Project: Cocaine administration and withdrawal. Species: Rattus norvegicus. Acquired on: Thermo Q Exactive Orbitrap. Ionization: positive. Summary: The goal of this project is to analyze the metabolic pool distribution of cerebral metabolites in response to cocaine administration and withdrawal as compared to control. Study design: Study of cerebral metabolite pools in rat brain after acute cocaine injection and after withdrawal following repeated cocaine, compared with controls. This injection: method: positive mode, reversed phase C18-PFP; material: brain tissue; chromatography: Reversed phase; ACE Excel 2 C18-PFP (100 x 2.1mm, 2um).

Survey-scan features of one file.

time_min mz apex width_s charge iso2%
0.62 918.1 3.2e4 3 1 -
0.62 951.9 3.2e4 2 - -
0.62 725.3 3.2e4 2 - -
0.62 723.5 3.0e4 2 - -
0.62 827.4 2.9e4 3 - -
0.62 469.9 2.8e4 6 - -
0.62 999.0 2.7e4 3 - -
0.62 669.0 2.7e4 3 - -
0.62 661.9 2.7e4 3 - -
0.62 875.3 2.7e4 4 - -
0.62 189.3 1.1e5 3 - -
0.62 815.2 8.0e4 2 1 -
0.62 931.9 7.6e4 1 - -
0.62 868.8 6.9e4 2 - -
0.62 684.3 6.8e4 1 1 -
0.62 783.8 6.4e4 3 - -
0.62 962.7 6.4e4 2 1 -
0.62 922.6 6.4e4 4 - -
0.62 978.7 6.2e4 2 1 -
0.62 914.9 6.1e4 3 - -
0.62 867.7 6.0e4 2 - -
0.62 621.9 5.9e4 3 - -
0.62 603.4 5.9e4 6 - -
0.62 655.7 5.9e4 4 1 -
0.62 664.7 5.8e4 2 - -
0.62 623.0 5.6e4 2 - -
0.62 843.7 5.6e4 3 1 -
0.62 784.8 5.5e4 2 - -
0.62 879.7 5.5e4 1 1 -
0.62 803.1 5.5e4 3 - -
0.62 877.4 5.5e4 3 - -
0.62 546.2 5.4e4 3 - -
0.62 869.5 5.4e4 3 - -
0.62 887.3 5.3e4 4 - -
0.62 898.8 5.3e4 4 1 -
0.62 953.0 5.2e4 2 - -
0.62 625.0 5.2e4 5 - -
0.62 696.7 5.2e4 2 - -
0.62 825.1 5.2e4 2 - -
0.62 593.8 5.1e4 3 - -
0.62 688.8 5.1e4 3 - -
0.62 516.6 5.1e4 4 - -
0.62 916.3 5.0e4 3 - -
0.62 954.8 5.0e4 4 1 -
0.62 750.4 4.9e4 3 1 -
0.62 999.6 4.9e4 1 - -
0.62 804.2 4.9e4 2 - -
0.62 682.4 4.7e4 5 - -
0.62 716.4 4.7e4 3 - -
0.62 895.6 4.7e4 3 1 -
0.62 650.0 4.6e4 4 1 -
0.62 822.8 4.6e4 2 - -
0.62 838.4 4.6e4 3 - -
0.62 810.2 4.6e4 3 - -
0.62 539.0 4.6e4 3 - -
0.62 946.6 4.5e4 2 - -
0.62 745.7 4.5e4 4 - -
0.62 533.9 4.5e4 2 - -
0.62 841.6 4.5e4 4 - -
0.62 589.8 4.5e4 3 - -
0.62 921.3 4.4e4 3 - -
0.62 615.7 4.4e4 3 - -
0.62 807.7 4.4e4 3 - -
0.62 695.7 4.4e4 3 - -
0.62 585.7 4.3e4 4 - -
0.62 234.1 4.3e4 2 - -
0.62 712.6 4.2e4 4 - -
0.62 761.2 4.1e4 2 - -
0.62 600.8 4.1e4 3 - -
0.62 532.7 4.1e4 2 - -
0.62 521.0 4.1e4 3 - -
0.62 752.3 4.0e4 2 1 -
0.62 854.0 4.0e4 3 - -
0.62 666.8 4.0e4 4 - -
0.62 644.8 4.0e4 3 - -
0.62 588.9 4.0e4 3 - -
0.62 348.8 4.0e4 3 - -
0.62 681.3 3.9e4 7 - -
0.62 690.8 3.9e4 3 - -
0.62 548.8 3.9e4 4 - -
0.62 554.9 3.9e4 2 - -
0.62 505.5 3.8e4 6 - -
0.62 800.5 3.8e4 2 - -
0.62 426.4 3.8e4 3 - -
0.62 658.8 3.8e4 4 - -
0.62 626.9 3.8e4 3 - -
0.62 605.8 3.6e4 4 - -
0.62 699.1 3.6e4 2 - -
0.62 721.5 3.6e4 5 - -
0.62 586.5 3.5e4 1 - -
0.62 653.8 3.5e4 4 - -
0.62 673.9 3.4e4 2 - -
0.62 797.4 3.4e4 2 - -
0.62 981.4 3.4e4 3 - -
0.62 599.6 3.4e4 3 - -
0.62 667.8 3.3e4 2 - -
0.62 728.6 3.3e4 4 - -
0.62 432.2 3.3e4 2 - -
0.62 957.9 3.3e4 4 - -
0.62 674.7 3.2e4 2 - -
0.62 737.4 3.1e4 3 - -
0.62 677.0 3.1e4 4 - -
0.62 530.9 3.0e4 6 - -
0.62 640.2 3.0e4 7 - -
0.62 474.9 2.9e4 4 - -
0.62 616.6 2.9e4 4 - -
0.62 539.8 2.9e4 2 - -
0.62 755.6 2.8e4 3 - -
0.63 84.2 1.1e5 2 - -
0.63 909.2 8.2e4 2 1 -
0.63 762.8 8.0e4 2 - -
0.63 832.6 8.0e4 2 1 -
0.63 894.0 7.6e4 2 1 -
0.63 861.2 7.1e4 3 - -
0.63 985.9 7.0e4 4 1 -
0.63 804.9 7.0e4 2 - -
0.63 855.3 6.8e4 3 - -
0.63 934.5 6.8e4 2 1 -
0.63 836.5 6.6e4 3 - -
0.63 842.6 6.5e4 4 - -
0.63 692.8 6.2e4 2 - -
0.63 982.3 6.1e4 4 1 -
0.63 792.5 6.0e4 3 - -
0.63 903.7 6.0e4 3 1 -
0.63 859.1 5.8e4 3 - -
0.63 811.9 5.7e4 2 - -
0.63 703.7 5.6e4 4 - -
0.63 881.6 5.6e4 3 1 -
0.63 824.0 5.5e4 2 - -
0.63 948.8 5.5e4 2 - -
0.63 788.7 5.5e4 2 1 -
0.63 851.6 5.4e4 3 - -
0.63 961.6 5.4e4 1 - -
0.63 759.6 5.4e4 3 1 -
0.63 920.9 5.3e4 2 1 -
0.63 706.8 5.3e4 5 1 -
0.63 928.0 5.3e4 2 - -
0.63 892.6 5.2e4 4 - -
0.63 966.3 5.2e4 4 - -
0.63 610.0 5.1e4 5 - -
0.63 112.1 5.1e4 2 - -
0.63 847.8 5.1e4 4 - -
0.63 988.3 4.9e4 3 - -
0.63 281.0 4.9e4 3 - -
0.63 777.6 4.8e4 3 1 -
0.63 856.6 4.8e4 4 1 -
0.63 886.3 4.7e4 4 - -
0.63 802.5 4.7e4 3 - -
0.63 902.5 4.7e4 3 - -
0.63 835.5 4.7e4 4 - -
0.63 628.0 4.7e4 3 - -
0.63 726.8 4.6e4 6 1 -
0.63 166.1 4.5e4 1 - -
0.63 608.0 4.5e4 2 - -
0.63 993.1 4.5e4 2 1 -
0.63 865.7 4.5e4 2 - -
0.63 713.9 4.4e4 3 - -
0.63 846.6 4.4e4 4 - -
0.63 626.0 4.3e4 5 - -
0.63 387.1 4.2e4 1 - -
0.63 683.3 4.2e4 6 - -
0.63 590.9 4.2e4 3 - -
0.63 914.1 4.2e4 3 - -
0.63 898.3 4.1e4 5 - -
0.63 471.1 4.1e4 2 - -
0.63 741.3 4.1e4 4 - -
0.63 677.8 4.1e4 2 - -
0.63 889.5 4.1e4 4 - -
0.63 810.9 4.0e4 3 - -
0.63 718.5 4.0e4 4 - -
0.63 756.7 3.9e4 3 - -
0.63 733.6 3.8e4 4 - -
0.63 602.1 3.8e4 3 - -
0.63 653.0 3.8e4 4 - -
0.63 781.4 3.7e4 4 - -
0.63 722.6 3.7e4 5 - -
0.63 971.4 3.6e4 5 - -
0.63 629.9 3.6e4 3 - -
0.63 658.2 3.5e4 2 - -
0.63 807.0 3.5e4 6 - -
0.63 710.3 3.4e4 4 - -
0.63 620.2 3.3e4 2 - -
0.63 878.0 3.2e4 7 - -
0.63 704.4 3.2e4 3 - -
0.63 876.8 3.0e4 5 - -
0.63 758.5 2.9e4 5 - -
0.63 309.2 2.9e4 5 - -
0.63 874.7 2.8e4 5 - -
0.63 495.4 2.8e4 3 - -
0.63 709.2 2.8e4 6 - -
0.63 465.0 2.7e4 3 - -
0.63 775.6 2.7e4 3 - -
0.64 318.1 1.1e5 2 - -
0.64 164.1 1.1e5 2 - -
0.64 246.3 8.1e4 2 - -
0.64 975.3 5.0e4 2 - -
0.64 773.1 3.9e4 1 - -
0.64 973.6 3.7e4 3 - -
0.64 918.5 3.0e4 5 - -
0.64 703.2 2.9e4 3 - -
0.64 466.0 2.9e4 3 - -
0.64 826.8 2.7e4 5 - -
0.64 165.0 5.9e4 2 - -
0.64 339.7 5.5e4 1 - -
0.64 222.2 4.8e4 1 - -
0.64 231.0 4.2e4 1 - -
0.64 951.2 3.8e4 3 - -
0.64 790.3 3.0e4 4 - -
0.65 134.2 9.9e4 4 - -
0.65 340.7 8.5e4 2 - -
0.65 238.2 7.0e4 2 - -
0.65 431.0 6.6e4 2 - -
0.65 555.8 6.6e4 2 - -
0.65 210.2 3.5e4 4 - -
0.65 941.4 3.3e4 2 - -
0.65 874.1 2.7e4 3 - -
0.66 362.6 8.9e4 2 - -
0.66 236.7 7.2e4 2 - -
0.66 249.1 4.5e4 4 - -
0.66 306.1 1.2e5 2 - -
0.66 209.0 1.2e5 3 - -
0.66 273.1 9.4e4 3 - -
0.66 428.3 5.9e4 1 - -
0.66 294.1 3.2e4 3 - -
0.66 275.2 3.0e4 1 - -
0.66 370.1 2.9e4 3 - -
0.66 267.1 2.8e4 4 - -
0.67 180.0 1.2e5 3 - -
0.67 299.3 2.7e4 3 - -
0.67 265.2 1.0e5 1 - -
0.67 326.8 7.6e4 3 - -
0.67 174.2 5.1e4 2 - -
0.67 269.4 4.6e4 3 - -
0.67 312.9 3.1e4 4 - -
0.67 348.8 2.9e4 3 - -
0.68 357.0 1.2e5 2 1 21
0.68 319.9 6.2e4 2 - -
0.68 481.9 4.7e4 3 - -
0.68 373.9 4.0e4 2 - -
0.68 245.3 3.3e4 2 - -
0.69 241.1 1.2e5 2 1 21
0.69 183.1 1.1e5 3 - -
0.69 367.8 9.2e4 2 1 -
0.69 471.9 7.7e4 2 - -
0.69 202.0 7.6e4 3 - -
0.69 332.1 7.5e4 2 - -
0.69 374.9 7.4e4 2 - -
0.69 187.2 6.9e4 3 - -
0.69 367.1 6.2e4 3 - -
0.69 356.1 5.6e4 3 - -
0.69 339.0 5.3e4 2 - -
0.69 343.8 4.2e4 2 - -
0.69 348.2 4.1e4 3 - -
0.69 361.0 4.0e4 4 - -
0.69 181.0 1.2e5 4 - -
0.69 464.9 7.8e4 3 - -
0.69 268.1 6.8e4 2 - -
0.69 378.0 6.7e4 3 - -
0.69 458.6 6.6e4 3 1 -
0.69 352.9 6.0e4 2 - -
0.69 471.3 4.4e4 2 - -
0.69 200.1 3.6e4 3 - -
0.69 345.9 2.9e4 3 - -
0.70 376.6 1.1e5 2 - -
0.70 294.9 1.1e5 4 - -
0.70 159.1 8.9e4 3 1 -
0.70 261.1 8.3e4 3 - -
0.70 432.7 6.9e4 2 - -
0.70 382.9 6.1e4 3 - -
0.70 345.0 2.9e4 3 - -
0.71 195.0 5.0e4 4 - -
0.71 529.7 4.9e4 2 1 -
0.71 304.3 4.3e4 2 - -
0.71 262.1 4.2e4 2 - -
0.71 627.4 3.3e4 2 1 -
0.71 489.1 3.1e4 2 - -
0.71 636.7 2.8e4 2 - -
0.71 370.8 2.8e4 2 - -
0.71 182.0 7.6e4 5 - -
0.71 195.9 6.9e4 2 - -
0.71 636.1 5.3e4 2 - -
0.71 135.1 3.6e4 3 - -
0.71 954.6 3.4e4 5 1 -
0.71 434.8 2.8e4 2 - -
0.71 489.9 2.7e4 2 1 -
0.72 325.0 1.2e5 3 1 -
0.72 175.2 8.2e4 2 - -
0.72 455.0 6.4e4 3 1 -
0.72 796.8 5.8e4 3 1 -
0.72 701.9 5.7e4 2 1 -
0.72 781.8 5.5e4 2 - -
0.72 446.0 4.4e4 2 - -
0.72 264.9 3.3e4 4 - -
0.72 666.8 3.1e4 2 - -
0.72 374.3 2.9e4 5 - -
0.73 879.9 5.6e4 3 - -
0.73 612.5 4.8e4 2 - -
0.73 796.2 4.2e4 2 - -
0.73 699.0 3.3e4 2 - -
0.73 537.9 3.1e4 5 - -
0.73 213.8 1.1e5 4 - -
0.73 328.1 8.0e4 3 - -
0.73 288.0 8.0e4 3 1 -
0.73 342.2 5.8e4 3 - -
0.73 555.5 4.7e4 2 - -
0.73 684.1 3.4e4 2 - -
0.74 214.0 1.1e5 4 - -
0.74 207.1 9.9e4 3 - -
0.74 177.0 7.8e4 2 - -
0.74 459.0 4.7e4 2 1 -
0.74 328.7 3.6e4 3 - -
0.75 302.9 5.6e4 2 - -
0.75 213.2 5.1e4 3 - -
0.75 295.9 4.7e4 2 - -
0.75 432.1 3.1e4 6 - -
0.75 417.0 2.8e4 2 - -
0.75 161.2 5.8e4 3 - -
0.75 126.0 4.9e4 7 - -
0.75 239.1 3.2e4 4 - -
0.75 219.1 2.9e4 4 - -
0.76 190.1 1.0e5 3 - -
0.76 218.1 2.7e4 4 - -
0.77 108.3 2.7e4 7 - -
0.77 235.2 6.4e4 2 1 -
0.77 301.9 6.2e4 7 - -
0.77 189.2 5.3e4 2 - -
0.77 266.1 5.1e4 3 - -
0.77 247.1 5.0e4 3 - -
0.77 472.2 3.3e4 4 1 -
0.77 155.1 3.3e4 11 - -
0.78 426.9 8.7e4 2 1 -
0.78 369.8 6.5e4 2 - -
0.78 450.7 5.4e4 2 1 11
0.78 524.9 5.4e4 3 - -
0.78 194.7 3.6e4 2 - -
0.78 704.6 3.4e4 3 - -
0.78 220.1 3.0e4 5 - -
0.79 525.7 9.7e4 2 - -
0.79 606.0 3.7e4 3 - -
0.79 171.2 1.0e5 4 - -
0.79 428.8 7.9e4 2 1 -
0.79 856.6 6.5e4 4 1 -
0.79 775.5 5.8e4 3 1 14
0.80 678.3 3.6e4 2 - -
0.80 676.9 3.1e4 5 - -
0.81 679.0 4.3e4 3 1 -
0.82 203.1 8.8e4 3 - -
0.82 602.2 2.7e4 2 - -
0.82 238.1 6.3e4 7 - -
0.82 503.8 5.8e4 3 - -
0.82 700.4 3.3e4 5 - -
0.83 809.9 5.6e4 2 1 -
0.83 486.1 4.3e4 4 - -
0.83 322.9 3.1e4 2 - -
0.84 403.6 3.0e4 2 - -
0.84 212.2 7.0e4 2 - -
0.85 123.2 4.7e4 4 - -
0.86 286.1 3.0e4 3 - -
0.86 391.1 3.6e4 2 - -
0.87 130.2 6.7e4 3 - -
0.87 115.2 4.6e4 9 - -
0.88 129.2 1.2e5 2 - -
0.88 351.2 5.8e4 2 1 -
0.88 251.2 3.0e4 4 - -
0.88 666.2 9.8e4 2 - -
0.89 764.7 1.2e5 2 1 10
0.89 267.2 7.8e4 2 1 -
0.89 648.7 3.9e4 3 1 -
0.89 248.1 2.8e4 4 - -
0.90 114.2 7.7e4 11 - -
0.90 180.1 6.7e4 7 - -
0.90 683.2 6.6e4 2 - -
0.90 143.2 6.2e4 3 - -
0.90 184.4 4.0e4 4 - -
0.90 103.2 3.7e4 16 - -
0.90 756.1 2.9e4 2 1 -
0.90 144.2 2.9e4 7 - -
0.90 720.0 2.7e4 2 - -
0.90 249.1 6.9e4 3 1 -
0.90 337.1 3.4e4 3 - -
0.91 186.1 9.8e4 8 - -
0.91 212.1 3.9e4 3 - -
0.92 416.8 8.9e4 2 - -
0.92 433.9 6.9e4 2 1 -
0.92 368.8 6.4e4 2 - -
0.92 192.1 5.3e4 4 - -
0.92 391.1 4.4e4 2 1 -
0.92 224.1 3.6e4 8 - -
0.92 101.2 3.5e4 13 - -
0.92 194.1 3.5e4 5 - -
0.92 514.8 3.0e4 2 1 -
0.92 257.1 5.5e4 2 - -
0.92 256.1 3.3e4 2 - -
0.93 154.1 8.5e4 2 - -
0.93 176.3 5.0e4 2 - -
0.93 260.2 4.6e4 2 - -
0.93 348.1 3.1e4 2 1 -
0.94 534.0 8.7e4 2 1 -
0.94 456.0 5.4e4 2 - -
0.94 177.2 4.9e4 2 - -
